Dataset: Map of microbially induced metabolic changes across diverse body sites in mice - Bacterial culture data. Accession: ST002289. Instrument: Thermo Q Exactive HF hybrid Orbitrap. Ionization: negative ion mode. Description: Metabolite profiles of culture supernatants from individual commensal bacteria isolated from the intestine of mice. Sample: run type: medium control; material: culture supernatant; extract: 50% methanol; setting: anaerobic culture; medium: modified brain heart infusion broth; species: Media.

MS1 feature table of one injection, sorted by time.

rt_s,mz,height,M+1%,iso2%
525,243.930,4.3e4,-,-
525,504.145,1.6e4,26,-
525,288.130,1.1e4,-,-
525,228.063,1.0e4,-,-
526,132.867,9.5e4,-,-
526,229.936,7.9e4,-,-
526,134.864,6.2e4,-,-
526,88.988,6.1e4,-,-
526,226.829,5.7e4,-,-
526,216.927,4.7e4,-,-
526,198.892,4.6e4,-,-
526,347.155,4.5e4,-,-
526,134.865,4.3e4,-,-
526,296.819,4.1e4,-,-
526,188.941,3.6e4,-,-
526,292.922,3.6e4,-,-
526,287.993,3.2e4,-,-
526,260.124,3.0e4,-,-
526,203.103,2.6e4,-,-
526,136.862,2.5e4,-,-
526,241.891,2.5e4,-,-
526,390.868,2.3e4,-,-
526,180.930,2.0e4,-,-
526,375.150,1.9e4,-,-
526,202.119,1.9e4,-,-
526,185.946,1.9e4,-,-
526,237.896,1.9e4,-,-
526,186.933,1.7e4,-,-
526,80.963,1.6e4,-,-
526,386.275,1.6e4,-,-
526,395.239,1.5e4,-,-
526,382.074,1.5e4,-,-
526,224.881,1.5e4,-,-
526,179.884,1.3e4,-,-
526,133.014,1.3e4,-,-
526,117.019,1.2e4,-,-
526,217.853,1.2e4,-,-
526,227.936,1.1e4,-,-
526,314.904,1.1e4,-,-
526,289.942,1.0e4,-,-
526,61.988,8.2e4,-,-
526,165.018,7.6e4,9,-
526,147.029,7.3e4,-,-
526,112.040,7.0e4,7,-
526,190.017,6.9e4,-,-
526,251.912,6.3e4,-,-
526,137.035,5.5e4,-,-
526,278.897,4.3e4,-,-
526,216.853,4.2e4,-,-
526,207.050,2.4e4,-,-
526,402.197,1.9e4,-,-
526,145.014,1.9e4,-,-
526,149.045,1.7e4,-,-
526,251.876,1.6e4,-,-
526,248.908,1.4e4,-,-
526,101.024,1.3e4,-,-
526,129.019,1.2e4,-,-
526,180.921,1.1e4,-,-
526,119.975,1.1e4,-,-
526,270.930,1.1e4,-,-
527,208.916,7.0e4,-,-
527,178.948,6.2e4,-,-
527,296.064,4.7e4,9,32
527,215.066,2.4e4,-,-
527,550.189,2.2e4,-,-
527,515.317,2.1e4,-,-
527,121.029,1.9e4,-,-
527,531.192,1.8e4,16,-
527,403.134,1.8e4,15,-
527,549.177,1.6e4,-,-
528,275.123,6.0e4,-,-
528,57.975,4.7e4,-,-
528,304.912,3.2e4,-,-
528,195.905,1.4e4,-,-
528,118.966,1.1e4,-,-
528,503.208,1.1e4,-,-
529,171.910,7.0e4,-,-
529,114.934,4.1e4,-,-
529,242.942,3.4e4,-,-
529,172.910,1.1e4,-,-
529,282.156,6.4e4,12,-
529,118.926,2.0e4,-,-
529,229.951,1.1e4,-,-
530,117.928,9.6e4,-,-
531,273.192,2.2e4,-,-
531,134.865,2.1e4,-,-
531,398.250,1.5e4,-,-
531,301.198,1.4e4,-,-
532,132.867,5.9e4,-,-
532,100.926,4.2e4,-,-
532,188.949,2.6e4,-,-
532,136.862,1.3e4,-,-
532,134.864,3.8e4,-,-
532,97.931,1.6e4,-,-
533,145.931,4.4e4,-,-
533,100.926,3.9e4,-,-
533,176.959,1.5e4,-,-
533,530.292,1.3e4,-,-
533,173.962,1.0e4,-,-
534,100.952,1.8e4,-,-
535,243.967,8.6e4,6,3
535,172.946,1.4e4,13,-
535,331.106,2.2e4,17,-
535,100.914,2.2e4,-,-
535,115.897,1.9e4,-,-
535,157.967,1.8e4,-,-
535,245.946,1.7e4,-,-
535,146.927,1.5e4,-,-
535,273.977,1.4e4,-,-
535,202.957,1.3e4,-,-
536,101.941,2.0e4,-,-
537,100.926,6.0e4,7,-
537,115.897,2.0e4,-,-
538,100.926,5.6e4,7,-
538,578.686,3.6e4,46,-
538,100.952,2.5e4,-,-
538,115.943,2.1e4,-,-
540,144.890,1.0e4,-,-
541,166.053,1.6e4,-,-
541,83.930,1.3e4,-,-
542,102.932,9.5e4,-,-
542,331.106,2.4e4,-,-
542,160.935,1.7e4,-,-
544,97.931,2.7e4,-,-
545,100.914,2.4e4,-,-
545,101.941,2.7e4,-,-
545,146.927,1.8e4,-,-
545,83.930,1.5e4,-,-
545,158.900,1.0e4,-,-
547,117.919,8.5e4,-,-
547,183.933,6.6e4,-,-
547,146.921,5.5e4,11,-
547,144.891,1.2e4,-,-
548,117.924,2.5e4,-,-
548,144.955,1.2e4,-,-
549,100.926,6.4e4,-,-
549,116.035,2.6e4,-,-
549,101.924,1.6e4,-,-
550,119.924,1.4e4,-,-
552,115.897,1.9e4,-,-
554,100.926,5.5e4,-,-
554,97.931,2.9e4,-,-
554,158.900,1.5e4,-,-
555,192.928,4.2e4,-,-
555,114.934,3.5e4,-,-
555,166.053,1.6e4,-,-
557,145.926,2.4e4,-,-
557,115.943,1.9e4,-,-
557,100.926,6.1e4,-,-
558,101.941,2.9e4,-,-
558,115.897,1.4e4,-,-
560,100.914,2.3e4,-,-
560,100.926,5.7e4,-,-
560,100.952,2.0e4,-,-
562,155.873,1.2e4,-,-
563,142.928,1.0e5,-,-
563,137.891,2.0e4,-,-
563,83.930,1.5e4,-,-
564,224.802,2.1e4,-,-
564,166.053,1.3e4,-,-
564,286.094,1.1e4,-,-
566,129.936,3.3e4,-,-
566,144.955,1.1e4,-,-
567,101.941,3.2e4,-,-
567,83.930,1.3e4,-,-
567,100.926,6.1e4,-,-
567,189.920,2.9e4,-,-
568,100.952,2.1e4,-,-
568,119.924,1.3e4,-,-
569,100.926,5.7e4,-,-
569,100.914,2.1e4,-,-
569,115.897,1.8e4,-,-
570,115.943,1.8e4,-,-
571,100.914,2.0e4,-,-
571,115.897,1.8e4,-,-
572,116.035,3.0e4,-,-
572,174.925,1.5e4,-,-
573,100.926,5.6e4,-,-
573,136.892,1.4e4,-,-
574,100.926,5.6e4,-,-
576,145.931,2.1e4,-,-
577,132.900,2.9e4,-,-
577,101.941,2.7e4,-,-
578,119.924,1.3e4,-,-
579,83.930,1.4e4,-,-
580,116.035,3.1e4,-,-
580,179.055,2.0e4,-,-
580,179.891,1.3e4,-,-
581,115.897,1.7e4,-,-
582,312.835,4.7e4,20,-
582,352.852,1.0e4,-,-
584,100.952,1.7e4,-,-
585,328.808,3.6e4,-,-
585,96.969,3.6e4,-,-
585,100.926,5.0e4,-,-
585,114.934,2.6e4,-,-
588,83.930,1.1e4,-,-
589,100.926,4.9e4,-,-
589,97.931,2.1e4,-,-
589,119.907,4.7e4,-,-
589,128.928,3.3e4,-,-
589,101.941,2.3e4,-,-
589,117.055,1.2e4,-,-
590,114.934,2.7e4,-,-
592,121.904,1.6e4,-,-
594,100.926,4.3e4,-,-
594,146.938,3.0e4,-,-
594,101.941,2.3e4,-,-
594,179.055,1.2e4,-,-
596,97.931,2.0e4,-,-
597,96.969,2.2e4,-,-
598,100.914,1.6e4,-,-
598,195.050,1.3e4,-,-
598,145.931,1.9e4,-,-
601,101.941,2.2e4,-,-
602,100.926,4.3e4,-,-
607,97.931,1.5e4,-,-
608,117.928,4.1e4,-,-
608,96.969,2.1e4,-,-
610,101.941,1.7e4,-,-
611,116.035,2.7e4,7,-
611,134.865,1.0e4,-,-
611,100.926,3.7e4,-,-
611,233.930,2.3e4,-,-
612,100.914,1.2e4,-,-
614,100.926,3.2e4,-,-
614,96.969,1.8e4,-,-
614,100.914,1.2e4,-,-
615,97.931,1.6e4,-,-
616,117.928,3.9e4,-,-
617,101.941,1.6e4,-,-
619,207.836,7.9e4,-,-
622,127.870,1.6e4,-,-
622,96.969,1.5e4,-,-
622,97.931,1.3e4,-,-
623,205.839,8.8e4,-,-
623,215.867,7.0e4,-,-
623,217.864,4.6e4,-,-
623,171.910,1.2e4,-,-
623,100.926,2.7e4,-,-
623,180.973,1.5e4,-,-
624,114.934,1.7e4,-,-
625,97.931,1.3e4,-,-
627,117.928,3.6e4,-,-
629,117.919,3.2e4,-,-
629,125.873,2.7e4,-,-
629,116.035,2.3e4,-,-
630,101.941,1.5e4,-,-
631,207.836,8.3e4,2,-
632,117.919,3.1e4,-,-
633,142.928,4.5e4,-,-
636,100.926,2.3e4,-,-
636,117.919,3.0e4,-,-
637,117.928,2.8e4,-,-
637,209.833,2.7e4,-,-
637,331.106,1.0e4,-,-
639,116.035,2.3e4,-,-
644,117.928,2.8e4,7,-
644,116.035,2.2e4,-,-
645,96.969,1.1e4,-,-
648,114.934,1.2e4,-,-
652,101.941,1.1e4,-,-
654,116.035,2.1e4,-,-
656,197.807,4.6e4,-,-
656,195.810,3.9e4,-,-
656,199.804,2.3e4,-,-
658,116.035,2.1e4,-,-
658,257.818,1.1e4,-,-
661,142.928,3.9e4,-,-
664,114.934,1.2e4,-,-
667,171.946,1.3e4,-,-
668,117.919,2.8e4,-,-
668,100.926,1.6e4,-,-
671,100.926,1.5e4,-,-
673,125.873,1.5e4,-,-
676,116.035,2.2e4,-,-
677,117.919,2.8e4,-,-
677,101.941,1.1e4,-,-
680,116.035,2.0e4,-,-
680,96.960,1.7e4,-,-
681,142.928,3.6e4,-,-
684,100.926,1.6e4,-,-
686,117.919,2.5e4,-,-
687,117.928,2.5e4,8,-
687,100.926,1.6e4,-,-
687,96.960,1.5e4,-,-
689,116.035,2.2e4,-,-
692,100.926,1.5e4,-,-
695,116.035,2.1e4,-,-
695,100.925,1.8e4,-,-
696,117.928,2.6e4,9,-
701,117.919,2.7e4,-,-
705,100.926,1.4e4,-,-
706,116.035,2.2e4,5,-
706,114.934,1.2e4,-,-
708,192.928,4.0e4,-,-
708,100.925,1.7e4,-,-
713,117.919,2.5e4,-,-
713,117.928,2.5e4,7,-
713,100.926,1.6e4,-,-
713,331.106,1.1e4,17,-
